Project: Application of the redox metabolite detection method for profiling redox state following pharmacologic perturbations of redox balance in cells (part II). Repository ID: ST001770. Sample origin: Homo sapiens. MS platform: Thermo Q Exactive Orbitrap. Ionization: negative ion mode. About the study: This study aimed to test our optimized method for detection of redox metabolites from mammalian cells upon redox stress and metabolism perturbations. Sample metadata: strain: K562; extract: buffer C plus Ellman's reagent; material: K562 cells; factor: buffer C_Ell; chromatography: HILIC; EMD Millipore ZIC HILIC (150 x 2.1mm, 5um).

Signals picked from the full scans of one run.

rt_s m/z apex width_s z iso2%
815 287.039 7.5e4 21 - -
815 281.023 6.2e4 18 - -
817 229.959 2.9e5 21 1 7
817 133.014 2.8e5 94 - -
817 440.022 2.3e5 13 1 -
817 166.023 2.1e5 140 - -
817 110.025 1.3e5 11 - -
817 172.062 5.9e4 13 - -
817 367.053 5.9e4 16 - -
818 342.045 8.9e5 13 1 4
818 240.052 5.5e5 11 1 -
818 663.117 1.1e5 10 1 -
819 216.052 2.5e5 13 - -
819 159.528 2.3e5 11 - -
819 462.005 1.6e5 13 1 -
819 146.046 8.8e4 52 - -
819 483.986 8.6e4 13 - -
819 337.042 7.8e4 10 - -
819 685.101 6.7e4 11 1 -
821 386.009 9.0e4 13 1 -
822 364.027 2.3e5 14 1 -
822 127.004 1.4e5 78 - -
822 185.112 1.1e5 352 - -
822 358.010 1.0e5 13 1 -
826 90.971 2.6e5 9 - -
828 224.916 1.1e5 12 - -
828 222.915 8.5e4 17 - -
828 172.971 7.9e4 61 - -
828 228.932 7.8e4 11 - -
830 78.959 1.6e5 50 - -
835 315.046 1.1e5 12 - -
835 231.948 9.1e4 15 - -
835 295.034 7.4e4 11 - -
835 337.028 5.9e4 10 - -
836 235.079 1.8e5 12 1 -
836 301.051 9.4e4 10 - -
836 279.069 7.2e4 7 - -
837 123.902 6.4e4 17 - -
838 293.063 4.3e5 15 - -
839 188.020 9.1e4 43 - -
840 489.158 1.2e5 13 1 -
841 147.030 4.5e5 35 - -
841 76.970 1.1e5 289 - -
841 581.259 7.9e4 24 - -
843 127.999 1.0e5 37 - -
843 174.017 7.0e4 50 - -
846 115.077 3.4e5 96 - -
846 445.194 3.2e5 29 - -
846 467.176 1.5e5 34 1 -
846 93.035 1.1e5 352 - -
846 421.227 1.0e5 88 - -
846 173.092 8.2e4 11 - -
846 143.072 7.2e4 173 - -
846 133.087 6.5e4 41 - -
846 761.391 5.9e4 26 - -
847 433.175 1.5e5 27 - -
848 156.078 1.0e6 22 1 -
848 91.022 8.5e5 13 - -
848 128.035 6.5e5 41 - -
848 619.308 5.0e5 23 1 -
848 237.125 4.4e5 88 1 -
848 271.081 3.7e5 36 - -
848 717.426 3.1e5 19 1 -
848 173.097 2.8e5 15 - -
848 87.009 2.5e5 94 - -
848 145.014 2.3e5 41 - -
848 173.111 2.0e5 17 - -
848 115.004 1.9e5 57 - -
848 138.020 1.8e5 245 - -
848 173.115 1.3e5 17 - -
848 967.534 8.8e4 17 - -
848 733.390 6.6e4 19 - -
849 559.276 1.6e5 20 - -
850 174.102 6.0e5 24 - -
850 169.099 2.8e5 35 1 -
850 235.122 2.7e5 57 1 -
850 154.062 2.4e5 39 - -
850 543.312 2.2e5 23 - -
850 101.061 1.7e5 54 - -
850 135.971 1.5e5 107 - -
850 84.009 1.5e5 286 - -
850 170.997 1.2e5 92 - -
850 891.539 1.1e5 19 1 -
850 869.557 1.1e5 17 1 -
850 755.374 7.4e4 22 - -
850 177.029 7.1e4 78 - -
850 163.025 6.9e4 50 - -
850 557.306 6.6e4 17 - -
852 522.331 7.8e5 17 1 -
852 183.113 3.0e5 24 - -
852 114.056 1.3e5 35 - -
852 173.095 1.2e5 22 - -
852 739.408 1.1e5 22 - -
852 213.085 9.6e4 41 - -
852 163.062 7.8e4 346 - -
852 173.117 7.1e4 17 - -
852 132.080 6.4e4 22 - -
852 195.051 6.2e4 30 - -
852 98.025 6.2e4 59 - -
854 94.981 1.0e6 46 - -
854 143.108 5.6e5 26 - -
854 565.294 3.1e5 25 1 -
854 293.176 2.8e5 127 1 -
854 229.062 2.5e5 38 - -
854 251.094 2.0e5 36 1 -
854 71.014 1.2e5 122 - -
854 815.403 9.4e4 22 - -
854 294.135 8.6e4 30 - -
854 719.402 8.4e4 17 1 -
854 531.336 8.2e4 15 - -
854 384.193 8.1e4 37 - -
854 913.519 6.5e4 17 - -
854 563.298 6.0e4 18 - -
854 544.314 5.9e4 14 - -
856 96.970 6.7e5 37 - -
856 641.291 1.6e5 23 - -
856 88.004 8.2e4 280 - -
856 543.170 6.4e4 15 - -
856 250.145 6.4e4 132 - -
859 385.163 1.6e5 30 - -
859 239.140 1.0e5 54 - -
859 663.273 6.2e4 19 - -
861 391.181 2.4e5 35 - -
861 154.999 6.2e4 67 - -
863 143.108 5.3e5 9 - -
863 178.060 3.0e5 43 - -
864 407.145 7.3e4 22 - -
866 301.051 1.2e5 24 - -
867 235.079 2.3e5 25 - -
867 279.069 7.4e4 21 - -
869 91.022 8.1e5 17 - -
869 143.108 5.3e5 9 - -
869 295.034 9.8e4 24 - -
869 172.958 8.8e4 92 - -
871 315.046 1.1e5 25 - -
872 337.028 7.0e4 23 - -
876 121.030 6.4e5 9 - -
876 90.971 2.9e5 48 - -
878 129.019 3.8e5 123 - -
880 187.120 1.3e5 22 - -
883 115.077 2.8e5 20 - -
885 213.982 1.9e5 31 - -
885 78.959 1.5e5 46 - -
887 116.929 1.1e5 68 - -
889 143.108 4.8e5 20 - -
889 94.993 3.2e5 124 - -
889 194.906 7.1e4 44 - -
891 91.022 6.9e5 13 - -
891 216.929 9.2e4 109 - -
894 101.061 1.5e5 22 - -
896 112.937 9.0e4 13 - -
902 143.108 4.5e5 7 - -
902 115.076 2.7e5 11 - -
902 118.952 1.1e5 195 - -
902 136.962 5.9e4 46 - -
904 121.030 6.3e5 13 - -
904 94.993 3.5e5 7 - -
904 74.994 7.1e4 263 - -
909 224.916 1.4e5 146 - -
909 192.920 1.1e5 212 - -
909 152.927 9.1e4 195 - -
911 128.035 5.4e5 31 - -
911 143.108 4.7e5 9 - -
913 94.981 8.6e5 35 - -
915 94.993 3.5e5 15 - -
918 143.108 4.7e5 7 - -
922 96.970 5.6e5 11 - -
922 90.971 3.2e5 39 - -
924 91.022 7.1e5 20 - -
924 73.030 3.1e5 42 - -
924 101.061 1.5e5 193 - -
924 158.944 1.3e5 243 - -
926 121.030 6.1e5 9 - -
933 258.892 7.0e4 97 - -
935 410.961 9.9e5 21 1 1
935 94.993 3.8e5 9 - -
935 213.982 3.4e5 31 1 -
935 89.024 2.7e5 107 - -
939 412.955 7.8e4 22 1 -
942 94.993 4.1e5 9 - -
944 143.108 4.6e5 18 - -
948 121.030 6.0e5 22 - -
948 444.948 2.5e5 24 1 14
948 135.971 1.2e5 134 - -
950 245.954 1.1e5 23 - -
955 78.959 1.1e5 9 - -
957 128.035 4.9e5 42 - -
957 90.971 3.2e5 66 - -
961 143.108 4.5e5 11 - -
964 115.077 2.8e5 103 - -
966 94.993 4.8e5 9 - -
966 73.030 2.8e5 90 - -
968 111.009 1.3e5 66 - -
968 78.959 1.1e5 31 - -
970 143.108 4.5e5 13 - -
975 121.030 5.3e5 11 - -
977 282.056 6.8e4 15 - -
979 376.745 7.2e4 37 - -
981 100.986 2.7e5 297 - -
983 121.030 5.0e5 9 - -
990 128.035 4.8e5 15 - -
990 156.949 7.3e4 241 - -
996 143.108 4.8e5 20 - -
1001 376.410 1.2e5 77 - -
1003 94.993 5.5e5 68 - -
1007 89.024 2.3e5 31 - -
1012 328.926 7.2e4 157 1 -
1014 91.022 7.5e5 31 - -
1014 90.971 2.9e5 9 - -
1016 143.108 4.8e5 22 - -
1021 156.943 2.6e5 258 - -
1021 154.960 1.1e5 223 - -
1022 254.919 1.2e5 196 - -
1023 172.971 1.8e5 221 - -
1027 111.009 1.2e5 109 - -
1030 250.948 1.5e5 215 - -
1031 121.030 4.5e5 11 - -
1036 94.981 7.3e5 39 - -
1036 90.971 3.0e5 99 - -
1040 143.108 4.8e5 24 - -
1045 100.986 2.4e5 28 - -
1045 168.961 7.1e4 197 - -
1047 91.022 7.4e5 28 - -
1047 121.030 4.6e5 24 - -
1047 89.024 2.1e5 20 - -
1051 78.959 9.2e4 81 - -
1053 176.942 8.9e4 237 - -
1056 94.993 5.7e5 22 - -
1056 115.076 2.8e5 50 - -
1060 143.108 4.5e5 7 - -
1062 94.993 6.0e5 13 - -
1064 96.970 3.3e5 26 - -
1064 115.076 2.7e5 15 - -
1073 143.108 4.5e5 24 - -
1073 154.972 6.7e4 138 - -
1074 394.966 7.0e5 32 1 8
1080 121.030 4.1e5 18 - -
1080 115.076 2.9e5 22 - -
1080 194.952 1.2e5 206 - -
1082 91.022 7.5e5 39 - -
1088 102.056 5.9e4 339 - -
1091 75.009 1.3e5 46 - -
1091 234.945 6.6e4 119 - -
1093 128.035 4.3e5 9 - -
1093 100.986 3.4e5 44 - -
1093 180.958 6.1e4 239 - -
1095 121.030 3.8e5 7 - -
1095 96.970 2.9e5 33 - -
1095 117.019 1.5e5 81 - -
1097 94.993 6.4e5 35 - -
1097 122.968 2.9e5 230 - -
1097 75.009 1.4e5 33 - -
1099 128.035 3.9e5 7 - -
1102 91.022 7.4e5 18 - -
1102 121.030 4.6e5 9 - -
1102 76.970 8.2e4 66 - -
1104 100.986 3.6e5 13 - -
1104 156.909 1.8e5 24 - -
1104 158.909 7.4e4 22 - -
1106 160.910 7.1e4 28 - -
1110 94.993 6.5e5 17 - -
1110 121.030 3.6e5 20 - -
1110 262.908 8.9e4 71 - -
1110 300.917 6.1e4 18 - -
1110 246.930 5.9e4 117 - -
1113 328.880 9.9e4 19 - -
1115 394.852 9.3e4 10 - -
1115 264.908 8.3e4 23 - -
1116 436.845 8.0e4 8 - -
1116 370.873 7.4e4 10 - -
1116 434.844 7.4e4 9 - -
1116 311.892 6.8e4 11 - -
1117 120.972 2.7e5 131 - -
1117 344.878 1.2e5 8 - -
1117 291.895 1.0e5 7 - -
1117 417.856 8.0e4 8 - -
1118 397.860 6.8e4 8 - -
1119 386.881 1.3e5 7 - -
1119 376.866 1.0e5 8 - -
1119 450.842 9.5e4 8 - -
1119 396.862 8.9e4 7 - -
1119 523.820 8.1e4 6 - -
1119 323.883 7.6e4 8 - -
1119 439.863 7.4e4 10 - -
1119 364.874 7.0e4 12 - -
1119 419.868 6.8e4 5 - -
1119 558.819 6.6e4 4 - -
1119 335.017 6.1e4 97 - -
1119 505.835 5.9e4 5 - -
1121 143.108 5.7e5 82 - -
1121 115.076 2.9e5 35 - -
1121 80.965 2.1e5 114 - -
1121 177.092 8.5e4 348 - -
1123 128.035 4.8e5 26 - -
1123 908.708 2.2e5 7 - -
1123 138.020 1.6e5 52 - -
1126 860.053 1.7e5 9 - -
1126 134.986 1.4e5 79 - -
1126 450.841 6.1e4 6 - -
1128 262.907 9.2e4 8 - -
1128 239.060 8.0e4 70 - -
1130 228.943 2.5e5 4 - -
1130 334.917 1.6e5 4 - -
1130 129.092 1.5e5 41 - -
1130 228.917 1.3e5 9 - -
1130 257.922 1.1e5 9 - -
1130 356.904 9.5e4 9 - -
1132 246.942 7.6e5 21 - -
1132 82.974 3.0e5 15 - -
1132 389.878 2.5e5 6 - -
1132 332.901 1.1e5 12 - -
1134 453.850 6.3e5 13 - -
1134 228.920 5.1e5 6 - -
1134 950.692 4.3e5 15 - -
1134 400.841 3.6e5 4 - -
1134 666.283 3.4e5 12 - -
1134 167.961 3.0e5 23 - -
1134 294.887 2.8e5 9 - -
1134 200.957 2.4e5 78 - -
1134 633.297 2.3e5 19 - -
1134 580.313 2.1e5 15 2 -
1134 343.897 1.6e5 9 - -
1134 362.892 1.3e5 19 - -
1134 264.161 1.2e5 11 - -
1135 652.791 5.8e5 20 1 -
1135 683.443 2.1e5 26 3 -
1135 696.774 1.7e5 27 - -
1135 692.785 6.3e4 19 - -
1136 80.012 9.7e5 28 - -
1136 844.727 9.3e5 13 - -
1136 897.709 7.8e5 15 - -
1136 877.712 6.7e5 15 - -
1136 791.744 6.7e5 19 - -
1136 970.687 6.6e5 21 - -
1136 82.975 5.8e5 9 - -
1136 507.836 5.4e5 20 - -
1136 864.723 5.4e5 17 - -
1136 908.710 4.9e5 21 - -
1136 122.972 4.4e5 15 - -
1136 758.759 4.0e5 17 - -
1136 983.676 4.0e5 15 - -
1136 372.894 2.8e5 12 - -
1136 719.266 2.8e5 13 - -
1136 313.918 2.6e5 19 - -
1136 256.927 2.5e5 14 - -
1136 438.866 2.2e5 11 - -
1136 296.919 1.6e5 12 - -
1136 99.007 1.4e5 13 - -
1136 293.919 1.3e5 6 - -
1136 264.909 9.9e4 4 - -
1137 484.851 8.2e5 18 - -
1137 416.900 2.2e5 20 - -
1137 560.317 1.9e5 15 - -
1138 314.900 1.1e6 16 - -
1138 771.748 9.1e5 21 - -
1138 401.370 7.7e5 16 - -
1138 204.971 6.4e5 26 - -
1138 188.948 5.3e5 17 - -
1138 171.961 2.9e5 21 - -
1138 266.929 2.8e5 33 - -
1138 613.301 2.6e5 14 - -
1138 297.047 2.4e5 6 - -
1138 91.639 1.9e5 13 - -
1138 478.858 1.3e5 11 - -
1138 294.917 1.2e5 23 - -
1138 654.792 9.3e4 9 - -
1140 376.907 3.4e5 13 - -
1140 686.281 2.0e5 20 2 -
1140 400.847 8.4e4 15 - -
1140 440.829 6.0e4 21 - -
1140 368.384 1.0e6 14 2 -
1140 190.944 9.7e5 28 - -
1140 336.901 8.3e5 20 - -
1140 402.873 7.9e5 22 - -
1140 270.942 5.3e5 19 - -
1140 295.405 5.0e5 17 - -
1140 310.935 3.8e5 20 - -
1140 202.953 3.5e5 23 - -
1140 480.853 3.4e5 20 - -
1140 508.837 3.1e5 16 - -
1140 334.876 2.6e5 12 - -
1140 190.955 2.3e5 13 - -
1140 666.783 1.7e5 21 - -
1140 164.978 1.7e5 11 - -
1140 227.202 1.3e5 14 - -
1140 684.111 1.3e5 6 - -
1140 356.905 9.7e4 11 - -
1140 458.827 8.8e4 6 - -
1140 335.398 8.1e4 4 - -
1143 526.828 5.4e5 17 - -
1143 124.972 5.2e5 26 - -
1143 228.944 4.8e5 4 - -
1143 277.925 4.4e5 14 - -
1143 164.964 3.7e5 28 - -
1143 294.921 2.8e5 13 - -
1143 314.919 1.6e5 17 - -
1143 482.871 1.5e5 21 - -
1143 468.856 1.1e5 6 - -
1143 363.887 1.1e5 6 - -
1143 376.866 9.9e4 9 - -
